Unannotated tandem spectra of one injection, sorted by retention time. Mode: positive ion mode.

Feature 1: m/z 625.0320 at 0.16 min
mz = [289.9422, 331.9514, 393.9684, 413.9752, 415.9695, 455.9848, 475.9908, 477.9879, 540.0049, 541.0047, 558.0142, 559.0188, 622.0284, 623.0303]
height = [2.28, 2.64, 4.07, 2.12, 2.30, 3.43, 4.92, 6.36, 14.20, 4.12, 5.66, 2.07, 100.00, 39.04]

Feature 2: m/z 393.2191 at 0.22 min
mz = [138.9719, 154.9654, 182.9628, 183.9649, 184.9591, 200.9719, 201.9759, 202.9721, 218.9839, 219.9861, 220.9791, 222.9410, 258.9680, 296.9403]
height = [36.33, 29.15, 93.70, 25.12, 38.33, 97.07, 30.93, 40.58, 100.00, 24.89, 23.99, 24.89, 23.55, 24.44]

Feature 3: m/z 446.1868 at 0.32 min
mz = [81.0430, 86.0621, 87.0466, 87.0614, 97.0267, 104.0714, 107.0521, 118.0936, 124.9303, 130.0848, 172.1035, 183.0343, 245.0502, 289.1165]
height = [6.52, 14.93, 29.86, 7.70, 6.52, 100.00, 6.40, 6.76, 8.29, 6.76, 6.99, 7.23, 9.00, 6.76]

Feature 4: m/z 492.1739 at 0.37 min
mz = [102.0555, 104.0536, 105.0570, 112.0513, 113.0534, 114.0538, 130.0496, 130.0878, 133.0320, 134.0351, 147.0761, 150.0585, 151.0601, 152.0536]
height = [4.67, 33.96, 2.32, 20.45, 8.39, 4.28, 7.66, 5.33, 57.91, 4.46, 3.86, 100.00, 3.70, 3.90]

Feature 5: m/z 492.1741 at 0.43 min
mz = [84.0459, 97.0306, 102.0565, 104.0545, 130.0499, 133.0324, 147.0743, 147.1096, 148.0628, 148.1148, 150.0576, 152.0554, 181.0482, 183.0665]
height = [9.96, 9.06, 16.43, 50.59, 29.27, 80.08, 30.18, 13.45, 15.14, 9.86, 100.00, 17.03, 16.74, 9.46]

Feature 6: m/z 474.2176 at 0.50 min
mz = [86.0981, 87.0988, 116.0357, 127.0379, 132.1020, 133.0595, 133.1038, 136.0756, 163.0583, 212.1228, 238.0701, 240.1075, 283.1303]
height = [28.96, 2.01, 2.45, 3.92, 100.00, 6.02, 11.02, 5.39, 2.29, 2.26, 2.59, 5.58, 3.67]

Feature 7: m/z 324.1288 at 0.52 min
mz = [86.0987, 87.0998, 130.0487, 132.1017, 133.1043]
height = [52.69, 2.55, 6.25, 100.00, 13.34]

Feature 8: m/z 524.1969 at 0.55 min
mz = [119.0497, 123.0445, 124.0476, 136.0754, 137.0795, 147.0448, 148.0503, 165.0544, 166.0583, 182.0806, 183.0838, 184.0855]
height = [6.88, 16.26, 2.53, 78.42, 7.77, 12.85, 2.01, 100.00, 11.07, 97.02, 10.62, 2.53]

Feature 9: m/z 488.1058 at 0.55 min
mz = [119.0501, 123.0441, 129.1004, 130.0491, 136.0750, 137.0793, 138.0840, 147.0439, 147.0792, 165.0534, 166.0574, 182.0796, 183.0823, 401.0960]
height = [13.39, 18.57, 6.54, 18.97, 92.29, 13.46, 8.69, 13.15, 16.97, 100.00, 11.32, 91.41, 7.33, 7.25]

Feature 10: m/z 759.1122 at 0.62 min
mz = [121.0648, 122.0672, 138.0909, 540.0043, 622.0276, 623.0299, 624.0312]
height = [36.77, 3.65, 14.06, 4.39, 100.00, 15.32, 2.62]

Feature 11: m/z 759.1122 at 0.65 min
mz = [121.0651, 122.0681, 138.0909, 139.0946, 182.0812, 540.0007, 622.0280, 623.0306, 624.0280]
height = [41.85, 2.78, 16.91, 2.02, 2.05, 5.11, 100.00, 14.31, 3.07]

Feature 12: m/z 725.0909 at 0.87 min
mz = [86.0626, 87.0467, 88.0491, 104.0717, 104.1104, 351.9602, 381.0743, 389.1558, 477.9996, 558.0234, 621.9067, 622.0272, 623.0312, 624.0396]
height = [3.68, 13.15, 3.58, 72.66, 3.10, 3.52, 3.05, 3.00, 4.37, 4.84, 3.63, 100.00, 12.83, 5.31]

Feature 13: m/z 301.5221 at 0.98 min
mz = [81.0483, 83.0616, 110.0714, 112.0881, 115.0854, 116.0721, 121.0640, 129.1018, 157.1027, 158.1010, 175.1171, 195.0122, 212.1201, 288.2034]
height = [11.68, 14.43, 100.00, 16.85, 11.35, 11.23, 23.35, 18.18, 13.77, 11.57, 22.58, 14.76, 12.78, 11.35]

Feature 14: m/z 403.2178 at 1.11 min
mz = [129.1094, 169.1336, 170.1350, 171.0747, 173.1282, 175.1178, 189.0841, 197.1264, 198.1307, 201.1218, 207.0955, 288.1526, 298.1725, 403.2151]
height = [7.93, 100.00, 9.95, 8.67, 17.66, 7.23, 8.67, 38.57, 7.60, 17.87, 29.74, 7.02, 10.91, 5.74]

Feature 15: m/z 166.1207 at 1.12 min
mz = [84.0823, 85.0830, 86.1006, 91.0559, 94.0628, 99.0563, 107.0491, 108.0592, 110.0613, 111.0910, 118.0426, 119.0486, 136.0503, 151.0746]
height = [100.00, 12.93, 8.95, 74.27, 6.11, 10.16, 14.77, 14.42, 4.83, 5.26, 5.40, 57.08, 24.07, 25.00]

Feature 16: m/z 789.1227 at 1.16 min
mz = [91.0577, 119.0553, 120.0582, 151.0748, 151.1095, 152.0790, 164.0739, 168.1007, 170.1042, 540.0095, 621.5947, 622.0276, 623.0328, 624.0305]
height = [2.43, 3.11, 2.11, 97.36, 2.53, 6.47, 2.08, 21.59, 2.21, 4.77, 2.08, 100.00, 11.82, 2.91]

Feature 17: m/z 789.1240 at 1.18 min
mz = [91.0539, 151.0751, 152.0810, 153.0836, 168.1016, 168.1407, 268.0983, 390.1293, 417.9868, 468.8130, 539.9946, 622.0279, 623.0284, 624.0745]
height = [3.54, 77.64, 10.63, 3.54, 19.95, 4.04, 5.84, 4.47, 3.05, 3.05, 7.27, 100.00, 7.64, 6.40]

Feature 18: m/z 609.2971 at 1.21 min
mz = [84.0835, 129.1023, 136.0611, 152.0561, 185.0543, 202.0809, 244.1276, 261.1561, 268.1025, 276.1712, 333.1254, 349.1490, 408.2220, 609.3038]
height = [15.69, 51.32, 85.11, 40.53, 13.40, 72.71, 29.57, 33.67, 100.00, 74.37, 14.87, 14.05, 14.05, 35.30]

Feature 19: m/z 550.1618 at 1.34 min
mz = [120.0803, 121.0845, 136.0634, 166.0849, 176.0164, 220.0045, 222.0202, 238.0163, 254.9969, 339.0758, 367.0743, 385.0833, 386.0838, 387.0821]
height = [94.38, 17.83, 17.83, 25.98, 75.39, 43.80, 57.37, 78.86, 31.40, 55.03, 58.74, 100.00, 37.60, 35.67]

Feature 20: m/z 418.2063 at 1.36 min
mz = [103.0548, 107.0478, 120.0807, 121.0842, 131.0493, 149.0608, 166.0863, 167.0907]
height = [2.45, 4.22, 100.00, 10.14, 5.13, 4.57, 55.76, 5.57]

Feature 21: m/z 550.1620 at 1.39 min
mz = [120.0819, 152.0565, 153.0592, 167.0774, 176.0153, 185.0651, 194.0396, 222.0145, 238.0172, 255.0132, 323.0776, 339.0768, 367.0780, 385.0814]
height = [24.67, 61.91, 24.23, 18.07, 56.84, 17.63, 17.18, 41.63, 27.98, 17.63, 20.26, 18.51, 35.91, 100.00]

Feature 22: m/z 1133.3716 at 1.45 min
mz = [152.0567, 153.0588, 284.0981, 285.1005, 567.1898, 568.1884]
height = [64.11, 4.71, 100.00, 14.53, 11.88, 2.86]

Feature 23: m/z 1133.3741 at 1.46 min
mz = [152.0565, 153.0582, 284.0980, 285.1010, 567.1894, 568.1898]
height = [69.14, 5.65, 100.00, 11.98, 12.21, 3.65]

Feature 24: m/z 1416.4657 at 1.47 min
mz = [152.0566, 153.0577, 284.0983, 285.1006, 567.1901, 568.1909]
height = [34.08, 2.96, 100.00, 11.71, 34.06, 9.33]

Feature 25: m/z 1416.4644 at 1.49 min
mz = [152.0563, 153.0579, 284.0982, 285.1003, 286.1027, 567.1890, 568.1904, 569.1973]
height = [43.55, 2.40, 100.00, 13.28, 2.32, 34.35, 9.30, 2.15]

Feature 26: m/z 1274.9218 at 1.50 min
mz = [134.0468, 135.0346, 152.0567, 284.0972, 285.1003, 286.1089, 322.0725, 567.1914, 567.2841, 568.1886, 569.1974, 611.1931, 850.2883, 851.2834]
height = [3.90, 3.62, 82.03, 100.00, 13.20, 4.54, 3.05, 38.55, 3.62, 9.65, 3.27, 3.20, 3.97, 3.48]

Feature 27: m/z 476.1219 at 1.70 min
mz = [121.0341, 137.0592, 138.0705, 139.0379, 145.0252, 163.0386, 163.0805, 164.0419, 195.0089, 215.1360, 240.0300, 313.1005, 339.0287, 474.3412]
height = [6.19, 7.34, 6.61, 8.39, 14.27, 100.00, 6.19, 19.20, 20.46, 6.30, 8.08, 7.76, 6.93, 6.71]

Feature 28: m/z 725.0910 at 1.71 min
mz = [86.0613, 87.0462, 104.0713, 104.0946, 269.8655, 410.2215, 477.9944, 540.0010, 558.0103, 614.8010, 622.0237, 623.0380, 624.0211, 697.0369]
height = [14.58, 12.21, 48.27, 8.92, 8.01, 9.29, 10.57, 12.02, 10.38, 8.38, 100.00, 32.06, 9.66, 8.38]

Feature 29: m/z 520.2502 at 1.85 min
mz = [123.0446, 124.0442, 137.0585, 152.0561, 153.0543, 165.0533, 236.1281, 237.1293, 253.1538, 254.1537, 255.1576, 269.1096, 281.0522, 322.6793]
height = [5.31, 4.94, 4.35, 64.89, 7.67, 5.68, 36.57, 7.01, 100.00, 16.22, 3.61, 5.01, 3.84, 3.84]

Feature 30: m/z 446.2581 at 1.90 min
mz = [84.0797, 129.1020, 130.1084, 139.0834, 201.0944, 222.1198, 224.1796, 240.1336, 241.1382, 258.1484, 270.1809, 317.2189, 371.2325, 446.2571]
height = [16.44, 100.00, 21.06, 11.68, 12.66, 29.61, 16.61, 52.29, 15.62, 25.49, 16.77, 13.32, 16.61, 18.42]

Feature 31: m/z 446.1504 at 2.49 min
mz = [86.1045, 121.0317, 125.1100, 130.0552, 135.0278, 152.0560, 153.0644, 157.0972, 183.1253, 215.0281, 220.0580, 238.0755, 266.0635, 284.1162]
height = [9.58, 9.92, 10.25, 9.92, 7.90, 100.00, 14.62, 7.56, 9.41, 7.73, 17.31, 9.08, 7.90, 7.90]

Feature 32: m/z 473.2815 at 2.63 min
mz = [145.0285, 154.0937, 157.1073, 163.0384, 168.0812, 169.1062, 195.0110, 197.1013, 199.0851, 240.1463, 267.1458, 268.1382, 456.2507, 473.2851]
height = [6.54, 6.14, 5.41, 100.00, 5.54, 6.48, 11.82, 6.61, 5.74, 9.81, 5.41, 7.14, 10.55, 27.83]

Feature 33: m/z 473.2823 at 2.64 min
mz = [111.0431, 112.0871, 139.0372, 145.0258, 155.0824, 163.0391, 164.0401, 169.1072, 195.0123, 197.1052, 226.1205, 353.2286, 456.2530, 473.2792]
height = [6.31, 7.20, 7.52, 8.03, 6.76, 100.00, 13.89, 6.44, 8.98, 8.73, 6.44, 8.09, 13.06, 23.21]

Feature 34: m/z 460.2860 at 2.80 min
mz = [112.0868, 115.0890, 197.1012, 198.9657, 199.1120, 203.1392, 223.1197, 241.1290, 242.1277, 342.2154, 359.2427, 371.0075, 389.2581, 460.2856]
height = [11.92, 23.43, 21.88, 12.77, 15.84, 14.31, 26.78, 81.35, 14.03, 13.46, 12.62, 23.56, 27.20, 100.00]

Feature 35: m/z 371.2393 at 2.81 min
mz = [112.0609, 116.0723, 121.0755, 147.1132, 152.0324, 164.9962, 183.0129, 201.1763, 207.1125, 216.1347, 227.1360, 228.1363, 247.1573, 257.1617]
height = [96.28, 78.99, 65.43, 66.65, 85.16, 93.83, 95.05, 65.43, 96.28, 66.65, 66.65, 82.71, 100.00, 72.82]

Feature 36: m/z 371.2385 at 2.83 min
mz = [99.0622, 110.9712, 116.0786, 169.1367, 175.1170, 181.0956, 184.1224, 192.1050, 227.1393, 229.0134, 257.1594, 258.1309, 271.0266, 354.2151]
height = [66.31, 58.94, 72.62, 73.69, 100.00, 61.06, 65.25, 68.40, 77.87, 60.00, 94.75, 69.47, 61.06, 63.16]

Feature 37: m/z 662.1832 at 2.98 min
mz = [92.0430, 144.0129, 145.0296, 162.0251, 163.0383, 179.0477, 180.0587, 218.9941, 233.0586, 234.0550, 308.0886, 309.0905, 355.1302, 365.2051]
height = [12.17, 19.69, 15.27, 18.81, 27.44, 100.00, 22.35, 14.60, 24.56, 14.16, 83.84, 12.83, 14.60, 12.61]

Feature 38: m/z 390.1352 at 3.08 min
mz = [83.0510, 86.0983, 117.0327, 132.9578, 135.0432, 136.0744, 138.0589, 145.0261, 149.0219, 163.0379, 164.0418, 183.1294, 263.1034, 305.1755]
height = [8.07, 8.20, 7.13, 7.24, 9.38, 13.66, 13.31, 8.44, 13.66, 100.00, 23.40, 8.07, 9.27, 7.36]

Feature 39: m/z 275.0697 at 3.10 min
mz = [84.0816, 94.0386, 95.0253, 97.0287, 98.0310, 112.0508, 113.0537, 113.0862, 114.0567, 130.0656, 136.9933, 167.0712, 192.1012]
height = [2.25, 4.64, 11.83, 13.34, 2.35, 100.00, 11.17, 2.74, 2.07, 2.07, 2.85, 2.39, 2.14]

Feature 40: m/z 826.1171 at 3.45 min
mz = [146.0591, 188.0704, 189.0735, 205.0964, 206.0985, 540.0054, 622.0284, 623.0306, 624.0314]
height = [3.51, 41.48, 4.69, 17.90, 3.06, 2.26, 100.00, 13.22, 2.14]

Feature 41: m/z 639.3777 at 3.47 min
mz = [110.0711, 171.1491, 179.0477, 188.0693, 233.0595, 336.1998, 531.7957, 532.2978, 540.3115, 603.8598, 604.3615, 630.8646, 631.3618, 639.3784]
height = [25.90, 6.49, 11.75, 7.15, 5.12, 5.15, 8.97, 9.70, 9.84, 9.72, 6.16, 11.56, 7.20, 100.00]

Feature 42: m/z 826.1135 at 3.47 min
mz = [146.0582, 188.0691, 189.0724, 205.0956, 540.0010, 622.0257, 623.0272]
height = [3.46, 45.75, 4.85, 17.88, 2.01, 100.00, 15.28]

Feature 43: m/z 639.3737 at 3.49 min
mz = [110.0704, 166.0582, 171.1485, 179.0482, 188.0686, 266.1224, 336.1987, 434.1205, 531.7905, 532.2949, 603.8557, 630.8568, 631.3607, 639.3737]
height = [35.18, 8.29, 8.88, 9.77, 11.61, 7.37, 11.57, 9.27, 12.01, 8.22, 8.68, 13.32, 6.90, 100.00]

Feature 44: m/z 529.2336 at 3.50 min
mz = [129.1015, 136.0720, 144.0772, 146.0593, 147.0615, 159.0912, 162.0191, 163.0349, 170.0561, 188.0683, 189.0715, 205.0938, 206.0945, 362.6884]
height = [2.98, 2.27, 3.02, 20.97, 2.55, 2.70, 2.92, 2.57, 2.87, 100.00, 15.25, 23.22, 3.11, 2.42]

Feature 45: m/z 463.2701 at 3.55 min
mz = [112.0861, 129.1021, 181.0612, 188.0689, 226.0829, 342.2191, 362.6982, 371.2075, 419.2372, 427.7515, 428.2508, 454.7567, 455.2637, 463.2698]
height = [17.30, 28.47, 30.76, 11.88, 16.16, 12.26, 11.58, 21.88, 15.08, 26.12, 22.75, 37.50, 11.96, 100.00]

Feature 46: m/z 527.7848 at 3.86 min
mz = [84.0471, 101.0721, 110.0711, 112.0867, 289.1612, 298.1682, 312.1662, 320.6775, 362.1942, 376.1941, 376.6960, 387.1965, 411.7138, 412.2156]
height = [34.45, 42.07, 72.80, 35.33, 78.17, 70.02, 40.77, 47.29, 46.73, 100.00, 48.90, 46.19, 78.37, 39.58]

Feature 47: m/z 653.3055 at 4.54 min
mz = [110.0732, 129.1015, 133.0605, 136.0748, 137.0778, 175.1180, 183.1102, 183.1473, 201.1221, 229.1187, 368.2245, 385.2528, 539.2397, 556.3166]
height = [19.32, 50.68, 15.26, 100.00, 17.37, 19.15, 25.85, 18.64, 81.54, 25.59, 16.02, 30.18, 16.94, 23.99]

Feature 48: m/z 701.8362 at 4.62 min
mz = [110.0732, 120.0827, 121.0291, 129.1022, 136.0753, 175.1160, 199.1060, 227.1028, 243.0642, 271.0601, 289.0702, 374.2458, 556.3229, 701.8370]
height = [21.34, 26.54, 23.14, 50.98, 57.23, 22.92, 49.68, 100.00, 91.94, 59.13, 59.13, 28.34, 33.23, 33.96]

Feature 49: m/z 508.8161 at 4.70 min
mz = [84.0831, 120.0815, 129.1022, 136.0756, 175.1202, 183.1487, 212.1014, 217.0815, 251.0706, 283.0957, 309.0742, 310.0803, 331.1843, 458.2596]
height = [28.37, 24.65, 100.00, 51.90, 15.49, 20.37, 22.42, 14.97, 41.09, 19.37, 79.25, 16.93, 16.19, 17.54]

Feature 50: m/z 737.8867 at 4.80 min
mz = [120.0829, 129.1030, 133.0611, 171.1144, 186.1259, 199.1089, 213.0879, 217.1342, 230.1146, 231.1175, 245.1309, 271.0621, 415.1921, 737.8889]
height = [12.89, 10.73, 8.36, 6.51, 5.63, 5.38, 11.22, 13.59, 100.00, 9.53, 10.85, 16.66, 5.36, 36.72]

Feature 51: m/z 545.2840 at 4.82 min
mz = [129.1025, 159.0908, 170.0595, 175.1182, 187.1075, 215.1030, 217.0804, 245.0763, 298.1542, 299.1593, 315.1805, 328.1137, 360.2230, 414.2513]
height = [93.55, 100.00, 49.15, 36.43, 45.41, 82.76, 35.01, 59.77, 72.90, 31.49, 53.08, 41.28, 35.23, 33.81]

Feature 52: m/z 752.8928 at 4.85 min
mz = [110.0720, 129.0539, 129.1025, 172.0719, 186.1219, 201.0982, 229.0932, 260.1968, 287.0546, 288.0568, 300.1666, 449.1116, 751.3696, 752.8894]
height = [2.90, 3.46, 5.92, 2.93, 3.48, 2.93, 14.94, 3.43, 100.00, 2.98, 5.43, 3.44, 4.64, 10.90]

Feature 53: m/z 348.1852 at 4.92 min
mz = [112.1120, 123.0445, 124.0474, 129.1385, 137.0594, 165.0541, 222.1116, 223.1144, 293.1847, 294.1864]
height = [5.49, 100.00, 7.57, 4.02, 4.76, 16.96, 78.71, 10.47, 21.89, 2.75]

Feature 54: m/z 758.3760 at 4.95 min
mz = [175.1192, 183.1485, 199.1072, 211.1433, 227.1023, 228.1056, 326.1702, 340.1855, 385.2556, 439.2552, 556.3180, 701.8331, 702.3364, 758.3743]
height = [20.34, 26.61, 45.95, 36.16, 98.54, 13.79, 42.16, 50.59, 19.19, 14.82, 33.59, 37.94, 29.64, 100.00]

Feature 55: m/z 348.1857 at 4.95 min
mz = [112.1122, 123.0444, 124.0471, 129.1049, 129.1400, 137.0587, 145.0284, 157.1338, 165.0548, 177.0542, 222.1114, 223.1132, 293.1840, 294.1898]
height = [6.87, 100.00, 5.50, 6.16, 6.13, 9.39, 7.35, 5.29, 21.79, 5.78, 72.31, 13.90, 16.36, 6.13]

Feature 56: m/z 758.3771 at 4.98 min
mz = [110.0733, 129.1025, 147.0435, 199.1065, 211.1435, 222.1119, 227.1019, 271.0614, 287.0557, 326.1709, 340.1877, 701.8315, 702.3349, 758.3726]
height = [40.14, 50.73, 46.92, 62.84, 54.54, 42.04, 58.15, 62.01, 45.21, 51.81, 40.14, 58.40, 41.82, 100.00]

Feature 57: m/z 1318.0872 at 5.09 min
mz = [129.0988, 271.0546, 272.0587, 293.0928, 433.1029, 725.1953, 726.1968, 792.9325, 865.4608, 865.9630, 866.4620, 866.9650, 887.2431, 888.2562]
height = [8.03, 40.41, 10.12, 6.90, 13.18, 17.57, 9.79, 6.94, 100.00, 90.48, 55.42, 16.83, 32.98, 10.81]

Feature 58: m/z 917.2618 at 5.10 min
mz = [271.0576, 272.0602, 301.0673, 302.0698, 433.1075, 434.1103, 463.1169, 755.2093, 756.2115, 757.2135, 917.2617]
height = [100.00, 15.45, 35.69, 6.88, 11.04, 3.00, 5.08, 17.32, 7.34, 2.21, 9.64]

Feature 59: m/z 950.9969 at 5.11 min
mz = [271.0565, 272.0600, 301.0670, 302.0699, 433.1074, 463.1190, 464.1216, 755.2046, 785.2190, 786.2235, 917.2643, 947.2750, 948.2745, 950.9945]
height = [45.12, 7.90, 100.00, 33.33, 9.19, 16.81, 8.03, 13.75, 10.96, 7.95, 9.89, 8.15, 9.58, 8.01]

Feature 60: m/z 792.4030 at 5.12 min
mz = [120.0788, 129.1009, 199.1085, 230.1122, 271.0572, 383.1560, 400.1732, 410.1644, 428.1692, 692.8343, 693.3482, 738.3828, 787.0612, 792.4020]
height = [23.43, 26.83, 15.46, 21.74, 54.16, 15.06, 13.46, 15.76, 18.56, 13.56, 14.06, 16.75, 15.16, 100.00]

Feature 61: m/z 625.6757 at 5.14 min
mz = [120.0801, 129.1014, 136.0741, 191.1176, 219.1119, 233.1262, 243.1064, 261.1208, 520.8053, 540.0003, 541.0040, 622.0258, 623.0271, 624.0293]
height = [46.97, 22.30, 23.79, 12.40, 14.39, 25.12, 11.27, 21.34, 12.56, 12.78, 13.68, 63.09, 100.00, 22.60]

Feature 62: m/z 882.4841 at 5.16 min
mz = [121.0286, 129.1025, 147.0433, 271.0601, 289.0698, 290.0705, 293.1010, 433.1112, 725.2084, 872.4843, 872.9865, 873.4878, 873.9878, 882.4839]
height = [7.15, 4.94, 15.45, 46.70, 19.09, 5.78, 16.61, 7.47, 6.26, 17.03, 17.27, 10.53, 5.57, 100.00]

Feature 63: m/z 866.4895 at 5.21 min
mz = [866.4894]
height = [100.00]

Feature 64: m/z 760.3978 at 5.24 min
mz = [136.0750, 137.0782, 147.1115, 183.1118, 201.1218, 202.1241, 229.1163, 244.0911, 279.0952, 446.7323, 754.0583, 754.3913, 754.7267, 760.3956]
height = [77.73, 9.41, 9.46, 37.06, 100.00, 13.72, 19.58, 11.63, 13.39, 17.29, 10.67, 11.00, 9.28, 24.98]

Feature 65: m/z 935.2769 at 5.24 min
mz = [121.0288, 177.0533, 178.0560, 243.0998, 271.0579, 272.0623, 287.0521, 289.0688, 290.0712, 305.0997, 323.1097, 324.1134, 433.1089, 755.2162]
height = [35.52, 100.00, 7.93, 6.98, 49.66, 8.28, 13.38, 78.37, 14.28, 25.05, 69.14, 11.64, 8.95, 9.46]

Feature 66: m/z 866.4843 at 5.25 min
mz = [86.0988, 129.1026, 147.0425, 169.1391, 199.1069, 227.1045, 271.0574, 287.0543, 793.0851, 863.0959, 863.4709, 863.9708, 864.4755, 866.4830]
height = [2.93, 6.56, 3.12, 4.29, 4.93, 5.09, 6.35, 10.91, 2.77, 2.93, 4.59, 8.03, 4.75, 100.00]

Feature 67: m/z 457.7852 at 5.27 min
mz = [120.0801, 129.1014, 136.0762, 171.1111, 181.0968, 183.1482, 187.1423, 197.1276, 199.1054, 199.1767, 211.1417, 215.1371, 217.1300, 310.2102]
height = [100.00, 35.84, 39.77, 37.45, 28.30, 46.29, 90.87, 50.49, 37.60, 28.44, 54.74, 33.52, 29.61, 31.05]

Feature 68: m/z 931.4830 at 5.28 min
mz = [120.0789, 212.1003, 217.1317, 219.1320, 245.1248, 299.1319, 380.1890, 398.1973, 415.1852, 616.3229, 617.3256, 821.9146, 822.4200, 931.4814]
height = [13.37, 11.52, 14.28, 11.43, 11.96, 21.18, 7.70, 14.14, 9.82, 36.25, 14.15, 10.96, 9.89, 100.00]

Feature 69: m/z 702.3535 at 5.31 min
mz = [129.1002, 130.0476, 147.0740, 183.1462, 185.0522, 211.1403, 230.0732, 246.1406, 326.1658, 327.1250, 502.2894, 555.2323, 587.8169, 588.3182]
height = [50.88, 20.43, 45.02, 61.96, 21.51, 20.09, 90.38, 20.58, 100.00, 33.15, 22.16, 20.98, 39.55, 28.83]

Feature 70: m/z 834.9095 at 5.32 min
mz = [120.0797, 129.1009, 165.0991, 173.1264, 175.1146, 201.1187, 243.1283, 249.1184, 276.1286, 277.1178, 347.1652, 390.1986, 547.2770, 834.9044]
height = [81.45, 23.77, 47.68, 100.00, 43.09, 95.21, 20.54, 18.90, 84.81, 35.35, 29.20, 22.62, 23.62, 21.26]

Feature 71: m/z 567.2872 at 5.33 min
mz = [120.0792, 129.1002, 136.0740, 166.0844, 167.0836, 183.1471, 187.1026, 207.1082, 211.1405, 230.0724, 253.1140, 254.1109, 326.1665, 343.1938]
height = [87.30, 52.98, 24.45, 100.00, 15.73, 18.32, 25.59, 19.90, 14.28, 14.28, 45.56, 19.14, 35.77, 14.40]

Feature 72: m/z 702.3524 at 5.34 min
mz = [129.0998, 130.0486, 147.0739, 183.1465, 185.0521, 201.1182, 230.0731, 246.1416, 326.1646, 327.1243, 327.1684, 491.2526, 587.8197, 588.3185]
height = [76.56, 29.08, 40.21, 74.41, 42.97, 23.50, 100.00, 30.22, 97.75, 41.16, 25.93, 21.19, 44.43, 22.73]

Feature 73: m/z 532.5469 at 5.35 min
mz = [84.0815, 86.0981, 120.0790, 127.0844, 129.1006, 136.0726, 155.0766, 169.1307, 201.1180, 212.1007, 217.1320, 235.1411, 260.1381, 427.2244]
height = [16.00, 15.94, 17.59, 12.77, 100.00, 37.52, 12.20, 12.09, 11.86, 17.42, 26.78, 13.90, 14.59, 16.00]

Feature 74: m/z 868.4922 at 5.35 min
mz = [129.0995, 147.0426, 271.0551, 293.0987, 864.4370, 864.9307, 865.4417, 866.4760, 868.4889]
height = [3.78, 3.78, 2.99, 2.92, 2.49, 3.54, 2.98, 100.00, 53.76]

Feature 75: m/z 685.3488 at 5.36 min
mz = [136.0746, 199.1779, 200.1369, 227.1724, 228.1315, 233.0894, 250.1157, 261.0847, 278.1104, 279.1131, 346.1715, 391.1929, 392.1957, 504.2742]
height = [29.47, 8.65, 5.26, 6.44, 5.09, 10.60, 10.17, 9.91, 100.00, 15.43, 6.92, 37.06, 7.05, 5.32]

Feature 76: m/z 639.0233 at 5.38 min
mz = [86.0972, 129.1008, 165.0542, 185.1267, 222.1101, 223.1136, 236.1243, 293.1827, 294.1858, 456.2444, 457.2415, 458.2346, 474.2546, 475.2585]
height = [5.05, 12.05, 4.62, 8.48, 100.00, 14.81, 7.67, 77.83, 16.94, 73.29, 31.59, 7.93, 60.79, 20.25]

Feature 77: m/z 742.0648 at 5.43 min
mz = [129.1022, 157.0958, 169.1323, 183.1481, 197.1266, 244.1260, 254.1580, 300.1161, 371.1524, 472.2012, 472.2847, 473.2860, 704.3738, 742.0610]
height = [12.82, 8.81, 12.41, 11.52, 14.87, 9.07, 11.98, 19.38, 11.16, 8.87, 100.00, 41.36, 8.95, 19.29]

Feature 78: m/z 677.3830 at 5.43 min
mz = [129.1007, 136.0755, 141.1021, 169.0965, 187.1434, 233.1242, 261.1199, 332.1581, 344.1597, 415.1924, 433.2060, 518.2990, 546.2883, 677.3825]
height = [34.96, 100.00, 58.79, 64.65, 35.21, 61.52, 42.60, 37.35, 50.88, 56.49, 55.37, 38.84, 30.08, 56.88]

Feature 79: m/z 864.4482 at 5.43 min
mz = [185.1636, 199.1055, 213.1578, 227.1010, 326.1682, 326.2420, 385.2527, 556.3188, 701.8303, 702.3315, 702.8320, 758.3708, 758.8724, 864.4476]
height = [54.00, 18.79, 100.00, 52.59, 32.13, 17.55, 15.77, 19.67, 76.95, 49.63, 25.90, 32.64, 22.16, 24.11]

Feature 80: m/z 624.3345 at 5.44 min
mz = [120.0798, 129.1011, 166.0848, 185.1630, 187.1058, 207.1097, 213.1576, 253.1157, 326.1682, 448.2432, 477.9829, 540.0005, 570.3185, 622.0241]
height = [14.51, 10.53, 35.08, 16.71, 8.09, 8.06, 6.40, 24.41, 13.67, 6.32, 5.72, 15.60, 11.27, 100.00]

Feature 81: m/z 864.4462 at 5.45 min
mz = [185.1627, 199.1047, 213.1573, 227.0992, 326.1696, 326.2391, 385.2501, 556.3153, 701.8268, 702.3267, 758.3702, 758.8718, 862.4514, 864.4505]
height = [57.03, 22.75, 100.00, 61.57, 28.74, 16.81, 15.69, 24.57, 65.67, 46.36, 18.18, 27.10, 22.58, 27.34]

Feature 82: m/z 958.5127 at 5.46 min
mz = [120.0822, 129.1006, 130.0636, 147.0434, 199.1047, 268.1284, 271.0580, 286.1347, 369.1738, 452.2083, 470.2154, 612.2547, 613.2540, 958.5151]
height = [23.60, 31.59, 20.78, 21.07, 20.62, 21.81, 26.27, 23.60, 21.22, 41.85, 30.57, 48.66, 19.89, 100.00]

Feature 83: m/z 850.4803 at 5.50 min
mz = [120.0777, 129.1008, 136.0739, 147.0404, 186.1201, 215.1015, 258.1018, 261.1537, 271.0556, 285.1513, 328.1800, 357.1700, 375.1798, 850.4821]
height = [1.45, 2.72, 2.39, 1.33, 1.30, 2.42, 1.74, 1.29, 1.63, 1.50, 1.89, 1.45, 1.29, 100.00]

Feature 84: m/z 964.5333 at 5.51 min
mz = [86.0980, 129.1002, 147.0418, 147.0730, 157.1291, 183.1481, 185.1273, 185.1592, 246.1393, 271.0552, 298.2061, 502.2910, 640.3935, 964.5278]
height = [13.18, 48.46, 20.08, 16.48, 10.99, 12.29, 22.38, 9.99, 17.19, 17.29, 36.87, 14.59, 12.68, 100.00]

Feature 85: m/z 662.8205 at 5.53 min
mz = [101.0723, 120.0793, 129.1013, 173.1269, 174.1288, 201.1211, 230.0749, 240.1327, 244.1292, 263.1362, 264.1386, 359.1163, 430.1911, 602.2382]
height = [4.44, 6.99, 7.08, 39.18, 4.88, 14.47, 11.63, 4.52, 4.95, 100.00, 13.84, 8.42, 4.31, 5.51]

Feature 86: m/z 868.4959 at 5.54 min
mz = [120.0793, 129.1007, 136.0715, 138.0527, 183.1439, 186.1179, 204.0848, 253.1915, 271.0583, 864.4578, 865.4626, 866.4805, 866.7963, 868.4966]
height = [2.86, 3.86, 2.27, 2.58, 2.04, 2.06, 2.09, 2.81, 3.09, 14.62, 9.72, 67.82, 2.73, 100.00]

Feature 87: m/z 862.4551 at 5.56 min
mz = [120.0793, 129.1018, 201.1203, 860.1320, 862.4559]
height = [0.52, 0.82, 0.71, 0.79, 100.00]

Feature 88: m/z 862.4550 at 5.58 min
mz = [120.0792, 129.1016, 136.0739, 147.0423, 147.0736, 199.1074, 201.1201, 271.0573, 272.0688, 777.6310, 843.8394, 860.1207, 860.4598, 862.4538]
height = [1.08, 2.01, 1.43, 1.34, 0.82, 1.50, 1.25, 2.24, 0.85, 0.93, 0.96, 0.82, 1.12, 100.00]

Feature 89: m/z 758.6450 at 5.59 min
mz = [86.0979, 120.0795, 129.1017, 136.0740, 183.1447, 199.1034, 227.1048, 244.0890, 271.0579, 271.2052, 342.2129, 399.3225, 427.2305, 435.7166]
height = [39.45, 45.90, 100.00, 66.99, 52.83, 39.28, 29.30, 42.04, 57.96, 50.10, 39.45, 28.98, 29.47, 30.76]

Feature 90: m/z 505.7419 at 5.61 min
mz = [120.0805, 129.1010, 139.0859, 197.1639, 199.1033, 217.0785, 217.1308, 226.1170, 235.1050, 244.1275, 263.1359, 264.1403, 355.1566, 488.1945]
height = [31.08, 43.97, 14.16, 12.07, 12.67, 31.96, 13.42, 14.38, 24.37, 22.73, 100.00, 23.55, 12.22, 34.94]

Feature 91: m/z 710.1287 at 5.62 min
mz = [86.0980, 110.0712, 120.0793, 129.1009, 136.0759, 183.1467, 185.0899, 197.1268, 211.1421, 263.1372, 300.1162, 371.1504, 425.2347, 537.2855]
height = [51.95, 35.30, 34.77, 61.47, 43.36, 100.00, 32.08, 40.80, 67.53, 86.87, 31.27, 34.50, 34.23, 51.81]

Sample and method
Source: Solanum tuberosum
Mass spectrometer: maXis Impact
Flesh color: Red
Material: potato tuber
Strain: Mountain Rose
Treatment: Baked
Method: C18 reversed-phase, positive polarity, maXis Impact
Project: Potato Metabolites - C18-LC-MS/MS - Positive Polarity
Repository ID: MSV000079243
